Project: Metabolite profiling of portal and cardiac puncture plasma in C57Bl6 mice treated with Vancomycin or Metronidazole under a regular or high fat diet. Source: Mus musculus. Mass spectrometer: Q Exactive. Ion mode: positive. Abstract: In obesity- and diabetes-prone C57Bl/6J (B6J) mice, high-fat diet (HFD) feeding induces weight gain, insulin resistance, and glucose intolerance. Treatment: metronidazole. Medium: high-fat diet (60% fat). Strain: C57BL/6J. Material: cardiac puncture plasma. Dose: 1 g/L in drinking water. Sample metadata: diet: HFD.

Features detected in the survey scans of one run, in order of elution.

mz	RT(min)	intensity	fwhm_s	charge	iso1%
602.926	5.14	1.9e5	5	2	45
469.358	5.15	1.7e5	2	-	-
291.068	5.15	5.0e5	9	-	-
219.025	5.15	2.4e5	4	-	-
305.155	5.15	2.2e5	8	-	-
196.125	5.15	1.9e5	36	-	-
573.905	5.15	1.8e5	2	-	-
234.086	5.15	1.7e5	4	-	-
307.024	5.15	2.5e5	5	-	-
114.066	5.15	1.8e5	24	-	-
263.072	5.16	7.5e5	10	1	9
159.027	5.16	6.8e5	16	1	7
284.176	5.16	2.0e5	6	-	-
162.075	5.17	5.5e5	10	-	-
256.067	5.17	2.9e5	4	-	-
299.116	5.18	1.8e5	4	-	-
85.039	5.18	2.3e5	24	-	-
300.199	5.19	2.6e6	8	-	-
298.112	5.19	1.2e6	6	-	-
256.174	5.19	6.4e5	23	1	14
166.071	5.19	4.3e5	6	-	-
284.204	5.19	3.1e5	17	1	20
283.173	5.20	1.3e6	8	-	-
328.230	5.20	3.5e5	6	-	-
240.179	5.20	3.4e5	67	-	-
573.404	5.20	2.3e5	7	-	-
240.151	5.20	1.8e5	14	-	-
130.158	5.20	9.8e5	12	-	-
320.094	5.20	4.7e5	5	1	14
358.241	5.20	2.2e5	6	1	15
235.091	5.20	4.2e5	7	-	-
301.203	5.20	3.4e5	8	-	-
184.057	5.20	2.2e5	6	-	-
281.152	5.20	1.8e5	6	-	-
74.096	5.21	2.0e6	5	-	-
83.060	5.22	9.4e5	43	1	7
103.050	5.22	5.9e5	8	-	-
100.075	5.23	2.3e5	70	-	-
653.458	5.23	1.9e5	8	2	79
144.065	5.23	1.7e5	13	-	-
280.148	5.23	1.4e6	7	-	-
273.046	5.23	1.3e6	8	-	-
132.076	5.23	2.2e5	2	-	-
74.096	5.24	2.1e6	2	-	-
216.084	5.24	7.5e5	74	-	-
342.137	5.24	5.3e5	1	-	-
505.386	5.24	3.6e5	4	2	69
180.086	5.24	2.0e5	2	-	-
260.073	5.25	5.6e5	12	-	-
624.437	5.25	2.3e5	6	-	-
238.092	5.25	2.7e5	6	-	-
196.153	5.26	2.9e5	24	-	-
130.060	5.27	4.4e5	29	-	-
264.132	5.27	2.0e5	21	-	-
158.026	5.30	1.2e6	77	-	-
595.417	5.30	1.8e5	9	2	83
114.091	5.31	2.3e5	70	-	-
74.096	5.31	2.1e6	5	-	-
80.020	5.32	1.0e6	2	-	-
130.158	5.32	9.5e5	15	-	-
257.111	5.32	3.7e5	5	-	-
233.062	5.32	6.8e5	7	-	-
550.625	5.33	1.4e6	4	1	40
140.999	5.33	4.3e5	4	-	-
81.025	5.34	3.1e5	2	-	-
522.594	5.35	3.5e5	4	-	-
211.043	5.35	2.8e5	14	-	-
74.096	5.36	2.1e6	2	-	-
80.020	5.36	8.9e5	2	-	-
173.077	5.37	2.5e5	21	-	-
74.096	5.37	2.1e6	2	-	-
255.104	5.38	2.3e5	4	-	-
152.056	5.38	5.7e5	5	-	-
81.025	5.38	2.3e5	2	-	-
527.400	5.39	3.7e5	4	2	69
306.078	5.40	1.3e6	5	-	-
190.049	5.40	3.6e5	3	-	-
284.097	5.40	1.0e6	5	1	11
322.052	5.40	2.8e5	5	-	-
98.984	5.41	1.8e5	4	-	-
80.020	5.42	7.5e5	16	-	-
296.043	5.42	2.3e5	19	-	-
460.308	5.42	2.0e5	6	-	-
337.271	5.42	1.8e5	3	-	-
81.025	5.43	2.2e5	4	-	-
365.175	5.43	4.6e5	5	1	16
203.034	5.44	3.9e5	4	1	9
201.983	5.45	2.2e6	5	1	3
141.000	5.45	4.0e5	6	-	-
183.112	5.46	5.7e5	5	-	-
465.166	5.46	2.8e5	3	1	22
219.009	5.46	2.1e5	5	-	-
205.067	5.46	1.9e6	4	1	6
155.053	5.46	7.1e5	3	1	2
248.062	5.46	5.8e5	3	1	13
260.051	5.46	2.5e5	5	-	-
513.384	5.46	1.8e5	3	2	61
708.141	5.47	2.0e6	4	1	35
203.978	5.47	2.0e5	5	-	-
312.128	5.47	3.8e5	3	1	17
226.109	5.47	2.8e5	5	-	-
451.154	5.47	2.3e5	3	1	21
138.054	5.47	1.8e5	8	-	-
181.052	5.48	7.4e5	6	-	-
222.096	5.48	8.1e5	13	-	-
798.534	5.49	1.9e5	3	1	44
204.085	5.49	1.1e6	14	-	-
226.081	5.50	1.6e6	4	1	10
112.050	5.50	2.6e5	5	-	-
86.282	5.50	2.0e5	3	-	-
774.536	5.50	1.4e6	3	1	49
290.083	5.50	1.7e5	6	-	-
772.520	5.51	1.9e5	3	1	58
168.122	5.52	2.1e5	62	-	-
136.061	5.52	2.9e6	1	-	-
762.535	5.52	2.0e5	3	1	51
83.168	5.53	2.0e5	3	-	-
344.225	5.54	2.2e6	6	1	16
790.531	5.54	1.6e6	3	1	52
387.355	5.54	2.0e5	4	1	27
724.521	5.55	2.7e6	3	1	44
792.546	5.55	1.7e6	3	1	50
140.999	5.55	3.8e5	19	1	5
549.413	5.55	3.7e5	3	2	63
362.333	5.55	3.3e5	4	-	-
327.199	5.55	3.0e5	6	1	17
428.246	5.55	3.0e5	8	-	-
140.106	5.55	2.6e5	13	-	-
361.340	5.55	2.6e5	4	1	12
74.096	5.57	1.5e6	2	-	-
782.598	5.57	1.2e6	4	1	53
360.336	5.57	1.2e6	4	-	-
215.092	5.57	1.7e6	77	-	-
80.024	5.57	1.2e6	1	-	-
385.086	5.58	2.2e6	4	1	17
388.391	5.58	6.9e5	3	1	31
80.024	5.58	1.2e6	2	-	-
186.075	5.58	3.4e5	12	-	-
784.607	5.58	2.2e5	6	-	-
762.499	5.58	2.1e5	4	-	-
780.581	5.58	1.0e6	9	-	-
267.153	5.58	5.0e5	7	1	13
341.096	5.58	2.2e5	5	1	26
84.945	5.58	2.1e5	3	-	-
750.536	5.59	2.8e6	4	1	44
781.585	5.60	4.5e5	5	-	-
728.552	5.61	6.2e5	4	1	47
394.321	5.61	1.8e5	4	1	33
474.203	5.61	1.7e5	4	1	30
740.516	5.61	2.7e6	3	1	47
726.537	5.61	6.8e5	3	1	50
342.370	5.61	2.5e5	3	1	19
738.501	5.61	1.9e5	3	1	53
478.318	5.62	2.3e5	3	1	35
771.561	5.62	1.9e5	5	-	-
700.521	5.63	5.9e5	3	1	41
745.492	5.63	3.6e5	3	1	43
307.163	5.63	2.0e5	3	-	-
742.532	5.64	2.1e6	3	1	46
276.068	5.64	1.1e6	4	1	11
366.289	5.64	5.8e5	4	1	28
758.598	5.64	5.1e5	3	1	61
74.096	5.64	2.0e6	2	-	-
185.127	5.65	7.1e5	4	-	-
173.091	5.65	2.5e5	4	-	-
368.286	5.65	2.0e5	4	-	-
581.329	5.65	1.8e5	4	-	-
760.613	5.66	2.7e5	4	1	47
348.323	5.66	2.1e5	9	1	35
730.568	5.67	2.0e6	3	1	41
732.583	5.67	1.0e6	3	1	48
226.142	5.67	2.5e5	6	-	-
716.516	5.68	1.7e6	3	1	46
677.241	5.68	3.5e5	5	1	34
270.313	5.69	6.5e5	4	1	19
702.537	5.69	3.9e5	3	1	43
571.425	5.69	3.8e5	4	2	70
704.552	5.69	3.7e5	3	1	46
619.442	5.69	2.7e5	3	1	46
665.483	5.70	1.9e5	3	1	44
81.017	5.71	2.5e6	8	-	-
74.096	5.71	2.5e6	5	-	-
122.096	5.71	3.6e5	66	-	-
340.355	5.72	1.6e6	5	1	25
374.339	5.73	4.5e5	4	-	-
621.298	5.73	2.4e5	3	-	-
231.082	5.73	2.2e5	13	-	-
262.178	5.74	3.6e5	7	1	19
254.158	5.74	3.3e5	11	-	-
361.271	5.74	4.9e5	3	1	25
468.438	5.75	5.3e5	4	-	-
157.060	5.75	4.7e5	4	1	8
242.283	5.75	4.0e5	5	1	19
102.127	5.76	4.2e5	38	-	-
335.092	5.76	3.3e5	6	-	-
203.051	5.76	2.5e5	1	-	-
256.298	5.77	2.3e5	5	1	23
557.409	5.77	1.7e5	4	2	66
299.159	5.78	3.5e5	3	1	17
74.096	5.78	2.7e6	2	-	-
417.072	5.78	2.1e5	4	-	-
314.339	5.78	1.9e5	5	1	29
300.287	5.79	2.4e5	3	1	21
440.407	5.79	9.4e5	3	1	32
112.050	5.79	5.0e5	5	1	7
346.308	5.80	1.9e6	4	1	24
516.191	5.80	9.6e5	5	-	-
312.324	5.80	3.6e5	7	-	-
286.308	5.81	4.2e5	3	1	21
258.107	5.81	4.4e5	5	1	13
173.091	5.81	4.6e5	5	-	-
517.194	5.81	3.3e5	5	-	-
229.270	5.81	3.1e5	4	-	-
270.313	5.81	2.2e5	3	1	24
184.107	5.81	1.7e5	4	-	-
228.267	5.83	1.8e6	5	-	-
593.438	5.83	4.1e5	4	2	72
214.252	5.83	3.5e5	4	1	18
166.071	5.83	1.4e6	1	-	-
340.391	5.83	9.2e5	3	1	25
342.370	5.83	8.7e5	5	1	22
388.251	5.84	1.7e6	5	1	17
259.200	5.84	2.8e5	5	-	-
139.049	5.84	1.3e6	1	-	-
372.241	5.85	3.3e5	3	-	-
358.225	5.85	2.7e5	3	1	27
376.354	5.85	1.8e5	4	1	28
166.071	5.86	2.2e6	2	1	7
603.289	5.86	2.5e5	3	1	35
188.053	5.86	2.3e5	4	-	-
139.049	5.86	1.7e6	1	-	-
258.277	5.87	1.6e6	3	1	16
272.256	5.87	5.2e5	3	1	19
79.018	5.87	2.9e5	4	-	-
139.049	5.88	1.8e6	2	1	7
140.999	5.88	3.6e5	22	-	-
203.051	5.88	5.3e5	3	-	-
364.118	5.88	5.2e5	1	-	-
342.137	5.88	2.2e5	1	-	-
245.184	5.89	8.8e5	6	-	-
244.077	5.89	6.1e5	5	1	11
300.287	5.89	4.8e5	3	1	22
242.282	5.89	4.1e5	3	1	22
328.318	5.89	2.2e5	4	-	-
296.043	5.89	2.1e5	23	-	-
204.086	5.89	1.9e5	7	-	-
312.360	5.89	1.0e6	3	1	23
102.127	5.89	5.3e5	1	-	-
200.236	5.89	2.0e6	3	1	13
186.221	5.89	1.3e6	3	1	14
472.272	5.89	6.8e5	7	1	23
318.277	5.89	4.7e5	5	1	24
173.077	5.89	2.7e5	21	-	-
314.339	5.89	1.9e5	8	-	-
169.075	5.90	3.9e5	3	1	9
579.422	5.90	2.1e5	3	2	59
423.286	5.90	2.0e5	3	1	26
277.087	5.90	1.7e5	4	-	-
302.303	5.91	2.8e5	3	1	18
348.323	5.92	6.7e5	5	1	27
430.386	5.92	5.5e5	3	1	27
246.093	5.92	2.0e5	4	-	-
570.115	5.93	1.5e6	3	1	28
226.142	5.93	2.9e5	6	-	-
323.194	5.93	4.0e5	3	1	21
284.329	5.95	1.1e6	3	1	20
216.031	5.96	7.4e5	5	-	-
231.169	5.96	1.9e6	5	1	9
83.060	5.96	6.0e5	21	-	-
331.037	5.96	5.0e5	4	1	13
615.450	5.96	3.9e5	3	2	65
124.086	5.96	3.6e5	17	-	-
459.199	5.96	3.1e5	3	1	26
402.355	5.97	5.1e5	3	-	-
369.136	5.97	1.8e5	3	1	17
278.246	5.97	6.3e5	3	1	19
102.127	5.98	5.6e5	4	-	-
474.253	5.98	2.1e5	3	1	24
81.017	5.99	1.6e6	2	-	-
172.205	5.99	2.3e5	4	1	14
146.979	5.99	1.2e6	15	-	-
488.179	5.99	9.2e5	4	1	20
339.204	5.99	5.6e5	3	1	23
626.153	5.99	3.8e5	4	1	39
314.303	5.99	2.6e5	3	1	23
460.237	6.00	3.1e5	3	1	21
87.055	6.00	2.5e5	28	-	-
218.047	6.00	9.4e5	4	1	8
320.292	6.01	2.4e5	4	1	24
509.157	6.01	1.2e6	3	1	21
231.115	6.01	7.5e5	63	-	-
330.243	6.01	2.3e5	3	1	26
129.065	6.01	1.9e5	4	-	-
282.046	6.03	2.6e5	3	-	-
630.164	6.04	3.5e5	2	1	33
463.812	6.04	2.9e5	3	-	-
601.435	6.04	1.9e5	4	-	-
328.228	6.04	1.8e5	2	-	-
182.189	6.04	8.6e5	4	1	14
465.811	6.04	6.4e5	3	1	15
79.018	6.04	2.3e5	8	-	-
186.220	6.05	5.1e5	3	-	-
103.053	6.05	2.0e5	3	-	-
353.219	6.05	1.6e6	3	1	29
773.153	6.05	6.9e5	3	1	44
202.215	6.05	6.1e5	3	1	16
195.148	6.05	3.2e5	4	-	-
96.769	6.05	2.9e5	3	-	-
391.071	6.05	2.6e5	3	-	-
469.807	6.05	2.6e5	3	-	-
409.063	6.06	1.4e6	2	1	14
198.184	6.06	5.0e5	71	-	-
131.155	6.06	4.3e5	4	-	-
139.020	6.06	2.7e5	3	-	-
306.240	6.06	2.1e5	3	-	-
425.037	6.06	3.9e5	3	1	20
637.964	6.07	1.9e5	4	-	-
285.186	6.07	2.1e5	3	-	-
163.132	6.09	7.2e5	73	-	-
637.463	6.09	3.7e5	3	1	24
597.516	6.09	1.7e5	3	1	40
112.050	6.09	2.1e6	1	-	-
319.220	6.09	2.7e5	6	1	22
183.091	6.09	2.3e5	3	-	-
250.078	6.10	1.3e6	6	1	12
137.045	6.10	1.8e5	1	-	-
116.106	6.10	1.8e5	7	-	-
202.052	6.11	5.9e5	4	1	7
124.086	6.11	4.7e5	13	-	-
432.277	6.11	1.4e6	5	1	20
135.101	6.11	2.5e5	68	-	-
300.197	6.12	2.7e6	3	1	17
81.017	6.12	1.3e6	7	1	3
430.227	6.12	8.0e5	3	1	20
139.122	6.12	1.9e5	22	-	-
455.185	6.13	3.1e6	3	1	21
628.323	6.13	3.6e5	3	-	-
274.089	6.13	1.9e6	3	1	13
477.167	6.13	3.9e5	3	1	22
228.096	6.14	1.2e6	4	1	10
300.287	6.14	3.7e5	4	1	20
206.080	6.14	3.4e5	4	1	12
173.106	6.14	1.1e6	2	1	11
173.077	6.14	3.9e5	5	-	-
136.075	6.14	2.6e5	4	1	10
521.254	6.14	1.8e5	5	-	-
245.088	6.15	4.3e5	4	-	-
102.127	6.16	7.8e5	3	1	9
146.979	6.16	1.4e6	6	1	5
516.298	6.16	1.0e6	6	1	26
292.225	6.16	2.1e5	3	-	-
144.981	6.17	2.1e6	7	-	-
276.197	6.17	5.1e5	3	-	-
101.070	6.17	4.8e5	18	-	-
171.185	6.17	2.2e5	29	-	-
280.073	6.17	2.6e5	2	-	-
195.115	6.17	2.1e5	2	-	-
264.078	6.18	1.1e6	3	-	-
124.075	6.18	4.7e5	3	-	-
126.021	6.18	1.3e6	1	-	-
132.047	6.18	2.5e5	3	-	-
79.023	6.18	1.9e5	1	-	-
144.174	6.18	1.8e5	2	-	-
232.062	6.19	1.2e6	3	-	-
365.102	6.19	1.1e6	3	-	-
86.059	6.19	8.8e5	3	-	-
275.185	6.19	3.8e5	2	-	-
127.072	6.19	3.1e5	3	-	-
659.977	6.19	1.9e5	1	-	-
354.135	6.19	5.5e5	2	-	-
79.023	6.19	3.5e5	3	-	-
353.097	6.19	3.3e5	2	-	-
103.053	6.20	1.6e6	1	-	-
255.078	6.20	8.3e5	2	-	-
253.116	6.20	8.0e5	3	-	-
217.103	6.20	3.7e5	1	-	-
274.181	6.20	3.0e6	3	-	-
204.087	6.20	1.3e6	1	-	-
474.203	6.20	6.9e5	2	-	-
398.161	6.20	4.1e5	2	-	-
121.087	6.21	2.8e6	1	-	-
543.236	6.21	2.7e6	3	1	30
78.045	6.21	9.6e5	3	-	-
189.122	6.21	9.6e5	3	-	-
160.017	6.21	6.3e5	1	-	-
369.381	6.21	1.0e6	3	-	-
131.059	6.22	5.8e5	2	-	-
77.037	6.23	1.7e6	3	-	-
123.060	6.23	1.6e6	4	-	-
118.064	6.23	2.2e6	3	-	-
144.080	6.24	2.0e6	3	-	-
640.078	6.24	1.8e6	3	-	-
160.017	6.25	2.2e6	4	-	-
78.045	6.25	2.1e6	2	-	-
208.042	6.25	1.9e6	2	-	-
160.077	6.25	7.0e5	3	-	-
91.053	6.26	1.1e6	2	-	-
246.071	6.26	1.1e6	5	-	-
159.958	6.26	6.9e5	4	-	-
107.048	6.26	7.9e5	5	-	-
